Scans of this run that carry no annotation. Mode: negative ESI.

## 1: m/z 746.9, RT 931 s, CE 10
strong (>30%): 255.2 283.2 413.0 482.9 502.9 508.2 542.9 583.0 646.9 746.9

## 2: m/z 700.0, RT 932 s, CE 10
strong (>30%): 281.3 369.9 377.8 436.1 462.2 462.9 464.4 475.9 699.9 700.3

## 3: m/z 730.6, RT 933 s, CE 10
strong (>30%): 255.2 492.3 730.9
medium (5-30%): 403.2 466.3 505.0 563.0 630.8 670.9 710.9

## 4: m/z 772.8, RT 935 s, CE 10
strong (>30%): 281.2 309.2 732.9 772.4 772.8
medium (5-30%): 283.3 309.7 494.9 508.8 612.9

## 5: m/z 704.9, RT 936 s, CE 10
strong (>30%): 403.0 434.9 486.9 511.1 536.9 564.9 585.2 624.9 684.9 704.9

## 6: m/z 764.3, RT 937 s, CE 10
strong (>30%): 255.2 466.2 704.4
medium (5-30%): 377.2 448.2 563.5 718.5 723.9 764.3
weak (<5%): 763.9

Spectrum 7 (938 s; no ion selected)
strong (>30%): 718.2 746.5 778.9 806.2
medium (5-30%): 672.4 701.6 731.1 765.2 791.0 833.4

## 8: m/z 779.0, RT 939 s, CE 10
strong (>30%): 255.3 256.3 480.2 481.2 718.4 719.4
medium (5-30%): 337.0 698.8 719.0 778.9

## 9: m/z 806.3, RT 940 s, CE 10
strong (>30%): 255.2 508.2 746.4
medium (5-30%): 283.3 490.1 574.8
weak (<5%): 281.3 480.2 507.3 508.6

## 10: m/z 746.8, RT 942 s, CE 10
strong (>30%): 255.3 335.0 376.9 435.1 482.9 503.0 598.8 726.8 746.8 747.0

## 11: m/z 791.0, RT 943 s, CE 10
strong (>30%): 255.2 492.2 730.4 731.4
medium (5-30%): 403.2 466.3 474.2 493.2 626.9 730.8

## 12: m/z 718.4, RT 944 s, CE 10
strong (>30%): 255.2 718.5
medium (5-30%): 357.0 373.0 422.9 442.0 480.2 481.9 657.9 678.8

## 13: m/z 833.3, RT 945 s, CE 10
strong (>30%): 773.4
medium (5-30%): 281.2 282.2 283.2 309.2 310.3 508.3 509.3 772.5
weak (<5%): 649.0

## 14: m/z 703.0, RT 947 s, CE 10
strong (>30%): 602.9 642.9 702.9
medium (5-30%): 343.0 476.9 492.9 496.9 562.9 622.9 682.9

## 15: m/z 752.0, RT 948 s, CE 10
strong (>30%): 333.2 547.9 651.9 711.8 731.8 751.9
medium (5-30%): 587.9 591.9 611.9 691.9

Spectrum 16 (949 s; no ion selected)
strong (>30%): 718.6 745.6 778.8 806.0
medium (5-30%): 358.9 495.3 700.9 730.8 764.8 791.1

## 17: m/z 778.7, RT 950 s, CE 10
strong (>30%): 255.2 480.2 718.4
medium (5-30%): 255.8 462.2 494.9 574.9 614.8
weak (<5%): 358.9 406.9

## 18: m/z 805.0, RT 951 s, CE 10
strong (>30%): 255.2 281.2 506.2 507.2 744.4 745.4
medium (5-30%): 480.2 495.1 744.8 784.9

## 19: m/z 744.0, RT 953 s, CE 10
strong (>30%): 255.3 281.2 743.8
medium (5-30%): 375.9 479.9 480.2 520.0 623.9 683.9 703.8

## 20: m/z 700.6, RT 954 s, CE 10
strong (>30%): 255.2 281.2 418.2 436.2 700.4
medium (5-30%): 424.9 444.0 462.2 641.0 660.9

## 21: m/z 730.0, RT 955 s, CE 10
strong (>30%): 377.9 405.9 415.0 501.9 566.0 585.9 589.9 609.9 689.9 730.1

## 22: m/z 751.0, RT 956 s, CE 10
strong (>30%): 484.9 506.9 546.9 586.9 590.9 610.9 630.8 650.9 670.9 750.9

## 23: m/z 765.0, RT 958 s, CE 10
strong (>30%): 255.2 466.2 467.2 540.9 600.9 624.9 664.9 704.4 724.9 764.8

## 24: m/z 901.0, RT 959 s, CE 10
strong (>30%): 341.0 412.9 522.9 548.9 636.9 656.9 696.9 716.9 800.8 900.8

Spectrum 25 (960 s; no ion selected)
strong (>30%): 718.3 745.8 778.9 791.1 806.2
medium (5-30%): 358.7 399.4 702.6 763.8
weak (<5%): 320.2

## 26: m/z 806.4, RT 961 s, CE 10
strong (>30%): 255.2 508.3 746.4
medium (5-30%): 281.3 283.3 745.4
weak (<5%): 257.2 480.2 490.9

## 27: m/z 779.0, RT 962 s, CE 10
strong (>30%): 255.3 256.2 480.2 574.8 718.7 719.4 778.8
medium (5-30%): 481.3 592.8 594.8

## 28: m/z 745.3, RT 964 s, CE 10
strong (>30%): 281.2 393.0 412.9 460.9 521.0 624.9 684.8 724.8 744.9 745.4

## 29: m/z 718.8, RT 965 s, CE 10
strong (>30%): 255.2 534.9 658.9 678.9 718.4 718.9
medium (5-30%): 357.0 452.9 618.8 698.9

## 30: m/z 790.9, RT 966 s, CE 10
strong (>30%): 255.3 492.2 730.4 731.4
medium (5-30%): 379.0 400.9 403.2 507.1 606.9 644.9

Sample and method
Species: Mus musculus
Instrument: ABI Sciex 5500 QTrap
Study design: Lipidomics of mouse embryonic lenses at E18.5 comparing Gpx4 knockout with wild type to test how GPX4 loss affects phospholipids and oxidized phospholipids. Four pooled lens samples per genotype were each acquired with three scan types.
Material: embryonic eye lens
Method: precursor scan 255, negative mode, C18
Time: embryonic day 18.5
Genotype: wild type
Sample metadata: chromatography: Reversed phase; Thermo Accucore C18 (100 x 4.6mm, 2um)
Title: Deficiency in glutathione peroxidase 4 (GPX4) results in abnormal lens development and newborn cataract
